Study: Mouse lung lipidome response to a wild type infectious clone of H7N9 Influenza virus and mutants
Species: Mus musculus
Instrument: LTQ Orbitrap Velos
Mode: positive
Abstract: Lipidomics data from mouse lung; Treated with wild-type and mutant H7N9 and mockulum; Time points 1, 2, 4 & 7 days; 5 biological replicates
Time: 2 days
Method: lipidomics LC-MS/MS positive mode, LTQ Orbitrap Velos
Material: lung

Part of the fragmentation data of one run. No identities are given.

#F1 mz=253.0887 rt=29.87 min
strong (>30%): 235.1896 211.0961 195.0287
medium (5-30%): 217.2328 169.0271 193.1023 236.2260 207.2460 197.0412 125.1033 151.1197 123.1262
weak (<5%): 225.1740

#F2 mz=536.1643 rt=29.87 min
strong (>30%): 299.0616 281.0510 149.0448 415.0364
medium (5-30%): 344.9760 359.0280 221.0840 167.0553 223.0635 341.0181 326.9654 239.0943 147.0653

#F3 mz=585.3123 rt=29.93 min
strong (>30%): 195.0023 567.4019 540.3302 568.4940
medium (5-30%): 527.3055 525.4201 522.3815 511.2562 504.5901 455.2864 464.4682 541.1711 523.2533 486.3475 395.2114 497.3784 476.4437 503.0660 385.3049 397.1091 467.8262 481.2330 521.5536 343.0417 267.2520 279.1303
weak (<5%): 549.5977 254.1415

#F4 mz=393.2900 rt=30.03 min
strong (>30%): 281.1463 148.9970 149.9933 280.1149 150.9966 113.0555 375.3381
medium (5-30%): 114.0742 263.0864 279.1731 154.9567 169.0942 262.1869 167.0212 168.0560 348.4008 115.1208
weak (<5%): 376.2372 333.3858 123.1453 357.3843 335.2601

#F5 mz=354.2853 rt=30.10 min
strong (>30%): 103.0433 174.9994 337.2124
medium (5-30%): 336.3724
weak (<5%): 309.2387

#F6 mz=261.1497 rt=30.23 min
strong (>30%): 243.0905 244.1021
medium (5-30%): 201.0323 187.0417 165.1536 219.0941 202.0207 129.1544 203.1400 215.1333 204.1738 149.0936 163.0146 225.2500 259.2928 215.8965 233.2633 122.9411 161.1975 216.9908
weak (<5%): 184.0976 100.0387

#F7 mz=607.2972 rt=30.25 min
strong (>30%): 413.2963
medium (5-30%): 216.9844 323.2230

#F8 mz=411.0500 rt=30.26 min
strong (>30%): 217.0179
medium (5-30%): 329.2428 231.0780 355.2038

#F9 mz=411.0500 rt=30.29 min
strong (>30%): 216.9691 355.1934
medium (5-30%): 329.2234 393.1589

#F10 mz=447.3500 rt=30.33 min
strong (>30%): 289.0343 141.0687 431.1338 402.2527 429.4312 307.1390
medium (5-30%): 85.0970 388.2326 384.2322 401.2922 387.0638 389.3339 335.1668 403.2074 149.0470 411.3569

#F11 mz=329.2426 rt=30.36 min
strong (>30%): 252.9362 329.2421 250.9359 311.1477
medium (5-30%): 268.2162 175.0195 284.2453 255.1168 269.1483 183.1094 254.0818 312.2348 137.0443
weak (<5%): 287.3119 197.0287 177.0338

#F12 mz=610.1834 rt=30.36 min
strong (>30%): 355.0694 285.0095 221.0839 299.0615 149.0448 281.0510
medium (5-30%): 400.9839 239.0948 266.9988 344.9757 418.9946 167.0552 415.0376 225.0424
weak (<5%): 147.0650 268.9788 100.1120

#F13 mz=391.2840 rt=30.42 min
strong (>30%): 148.9667 279.1563 113.1002
medium (5-30%): 261.1134 166.9894 71.0975

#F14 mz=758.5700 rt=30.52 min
strong (>30%): 184.0058 503.0960
medium (5-30%): 281.0444 429.1735 699.5747 504.1543 740.6104 341.0619 355.0973
weak (<5%): 741.6012

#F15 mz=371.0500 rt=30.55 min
strong (>30%): 195.0360
medium (5-30%): 116.9682 329.0077 310.9972 268.9500 371.0549
weak (<5%): 353.0440

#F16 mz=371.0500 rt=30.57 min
strong (>30%): 329.0596 259.1915
medium (5-30%): 195.0484 353.1506 355.1247 311.0233 129.0186 295.0418 241.1593 147.0222
weak (<5%): 352.3658

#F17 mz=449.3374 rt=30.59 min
strong (>30%): 431.2747 404.3226 389.1848
medium (5-30%): 433.1212 413.3217 391.2816 432.3101 405.2179 289.9342 386.2590 414.3790 361.3489 291.1957 403.4325 390.1946 368.2783 393.1093 251.1355 157.0814 365.1742 153.0148 373.3148 314.2910 141.1642 295.2913 99.0521 347.3297 124.8741

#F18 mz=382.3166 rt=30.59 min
strong (>30%): 103.0755 323.2257 341.2359
medium (5-30%): 364.3236
weak (<5%): 164.1092 101.0567

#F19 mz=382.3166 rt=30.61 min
strong (>30%): 103.0432 175.0990 323.1910 364.2079 341.2189 337.1261
medium (5-30%): 365.3354 382.3154
weak (<5%): 324.2477 322.1926

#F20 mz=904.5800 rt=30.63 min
strong (>30%): 817.5085 886.6410 887.5491
medium (5-30%): 818.7894 719.6863 846.5547 831.8827 620.2633 604.4240 844.5518 861.5486 847.4993 819.5995 845.4434 842.7435 666.4801 841.6165 605.9446 848.6416 616.5017 521.5065 701.4675 601.7960 511.2806 868.8611 889.3978 646.2930 409.3751

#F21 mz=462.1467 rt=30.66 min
strong (>30%): 445.1057
medium (5-30%): 444.4311 399.2148 417.2299 443.4619 402.3418
weak (<5%): 100.0906

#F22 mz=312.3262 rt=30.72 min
strong (>30%): 294.1606 267.1624 295.1772
medium (5-30%): 277.2021 276.2762 182.9254 257.2557 269.0849 223.1927 252.1688 254.2170 225.0846 213.1382 239.2133 266.1292 152.0209 163.1656 210.2603 267.9617 280.3241 247.1589 151.1288 123.1061 256.2631
weak (<5%): 242.1592 241.0903 179.0963 198.0548

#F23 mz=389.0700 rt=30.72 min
strong (>30%): 333.1236 296.3315 149.0232
medium (5-30%): 91.0540 304.0685 302.1431 166.1559 128.0050

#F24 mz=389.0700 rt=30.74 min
strong (>30%): 371.1732 344.2250 326.2978 333.0495
medium (5-30%): 343.1004 331.1676 149.0886 372.2559 279.1940 275.0971 217.0253 306.9887 287.3471 263.2353 267.1465 361.1867 252.2783 277.2330 310.1058
weak (<5%): 159.1876 164.0269 284.0974

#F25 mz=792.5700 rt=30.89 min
strong (>30%): 184.0732 607.5554
medium (5-30%): 509.2034 465.2359 651.5215 606.5470
weak (<5%): 287.7721 92.0951 185.0779

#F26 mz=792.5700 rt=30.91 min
strong (>30%): 607.5983
medium (5-30%): 606.6230 605.6742 651.6011 774.5311

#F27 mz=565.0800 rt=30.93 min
strong (>30%): 371.0118
medium (5-30%): 546.5720 547.4203 548.3941 477.0043 507.2889 505.3827 403.2057 526.7153 519.3613
weak (<5%): 435.3518 471.3333 444.3188 424.3056 425.3679 529.6136 502.3031 195.0992 467.4074

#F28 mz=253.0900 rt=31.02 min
strong (>30%): 235.1829 211.0023 195.0443
medium (5-30%): 217.2643 193.0510 207.1800 179.0970 169.0537 175.1689 197.1077 111.1035 177.0813
weak (<5%): 236.2487 171.1732 211.8041

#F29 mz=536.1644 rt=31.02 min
strong (>30%): 299.0616 281.0511 149.0448 415.0365
medium (5-30%): 344.9760 359.0283 221.0840 167.0553 341.0174 223.0633 326.9655 239.0948 147.0655
weak (<5%): 225.0428

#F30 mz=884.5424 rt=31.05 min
strong (>30%): 797.5048
medium (5-30%): 184.0728 513.2339
weak (<5%): 465.2369

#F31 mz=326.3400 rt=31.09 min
strong (>30%): 250.9825 308.2504
medium (5-30%): 281.1382 309.2174 163.1068 284.0713 175.0301 268.2074 267.2524 266.1911 291.3130
weak (<5%): 284.9688 252.2757 139.0515

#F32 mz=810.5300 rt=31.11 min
strong (>30%): 625.5879
medium (5-30%): 723.5750 184.0480 751.5656 207.8908 603.5614 793.5985 712.6379 669.5782 792.6298

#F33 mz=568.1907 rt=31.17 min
strong (>30%): 519.1101 371.0745
medium (5-30%): 523.3424 505.3969 550.3947

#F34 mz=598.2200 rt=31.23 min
strong (>30%): 521.1152 373.0527
medium (5-30%): 371.0680 520.3459 372.0672 505.1234

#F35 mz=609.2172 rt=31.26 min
strong (>30%): 591.5284 355.0688 590.7613 564.4039 551.3554 563.4460
medium (5-30%): 479.3464 592.6538 546.5341 549.3853 469.2347 545.6491 600.4102 285.2275 533.4457 297.8961 249.0973 577.3344 505.2583 195.0898 574.4412 520.6890 215.1136 548.6755 507.7625 547.4137 493.1944 393.2908

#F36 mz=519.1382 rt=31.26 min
strong (>30%): 299.0615 281.0511 149.0447 344.9767
medium (5-30%): 415.0364 221.0847 341.0147 359.0269 167.0548 326.9695 223.0627 100.1121 505.7062 128.9750 202.1209 97.8870 418.2224 114.9481 332.6594 361.0432
weak (<5%): 491.4942 220.2493 363.1914

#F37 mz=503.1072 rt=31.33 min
strong (>30%): 149.0448 299.0616 281.0511 344.9760
medium (5-30%): 415.0364 221.0840 167.0553 359.0282 326.9656 341.0178 239.0944 147.0654

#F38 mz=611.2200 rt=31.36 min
strong (>30%): 356.0704 355.0694
medium (5-30%): 285.0095 221.0837 149.0445 286.0092 281.0511 300.0616 299.0585 222.0856 239.0950 401.9852 282.0517 400.9857 458.2061 310.8565 239.7997 448.0239 514.4630 170.9256
weak (<5%): 99.8605 149.1249 157.8444

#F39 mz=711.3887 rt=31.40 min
strong (>30%): 653.3586 693.4292
medium (5-30%): 666.4980 526.4491 648.4623 694.1636 651.4681 581.3517 613.4564 637.3436 351.2882 623.3481 702.9055 570.5098 655.5199 626.6656 493.3309 668.7207 539.5026
weak (<5%): 369.2826 573.6464 658.5425 415.4748

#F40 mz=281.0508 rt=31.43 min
strong (>30%): 263.1671
medium (5-30%): 221.2016 245.2567 223.1321 235.2234 105.0502 123.1207 165.2052 193.1524
weak (<5%): 239.1198 155.0548 240.1273 264.2231

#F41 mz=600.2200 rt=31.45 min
strong (>30%): 523.1042
medium (5-30%): 375.0605 373.0855 522.1987 374.1170 507.2209

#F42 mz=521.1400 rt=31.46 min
strong (>30%): 505.0343 283.0016
medium (5-30%): 281.0016 281.9920 503.3668 502.3981

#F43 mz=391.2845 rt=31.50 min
strong (>30%): 279.0653 148.9312 113.0442
medium (5-30%): 260.9337 166.9654
weak (<5%): 373.3217

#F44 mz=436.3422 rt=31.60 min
strong (>30%): 149.0232 100.1121 98.9842
medium (5-30%): 167.0333 217.7554 316.2851 130.0590 142.0906 403.4243

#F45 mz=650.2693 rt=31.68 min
strong (>30%): 632.5355 605.4780 633.4069 465.3676 631.8038 519.2501 573.5513 590.5815 606.6337 592.3671 569.5082
medium (5-30%): 616.2404 539.0696 510.0383 594.3971 552.4915 506.3582 641.5370 239.3003 614.7856 587.5927 476.2529 317.2488 365.3177 251.1145 322.1656 634.1841 373.3881

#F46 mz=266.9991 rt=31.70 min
strong (>30%): 249.1510
medium (5-30%): 211.1457 169.0808 207.1736 231.2352 221.1377 154.9912 209.2271 225.1043 248.2776 239.1669 249.8878 123.1293 137.1114
weak (<5%): 203.1661

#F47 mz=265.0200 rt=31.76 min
strong (>30%): 247.2530
medium (5-30%): 207.1280 229.1754 248.3147 219.1952 167.1514 191.1903 205.1292 208.2000 131.1100 209.2532 135.0616 246.1068 181.0945
weak (<5%): 163.1267 95.1193 139.0010 148.9038 151.1636

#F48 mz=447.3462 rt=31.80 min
strong (>30%): 289.0324 141.0804 431.0566 307.1064 429.3112
medium (5-30%): 391.0827 99.0512 148.9765 430.1559 384.3298 166.9285 402.1568
weak (<5%): 343.0297 387.3987 386.7703 417.1526

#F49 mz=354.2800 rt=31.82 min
strong (>30%): 103.0878 175.0679
medium (5-30%): 337.2678 336.3597 267.0164
weak (<5%): 309.2108

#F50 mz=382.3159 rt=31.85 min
strong (>30%): 103.0754
medium (5-30%): 382.3155
weak (<5%): 119.0696 222.1504

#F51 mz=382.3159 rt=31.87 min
strong (>30%): 103.0643 175.0550 337.1878
medium (5-30%): 364.2828 365.2983
weak (<5%): 323.2313
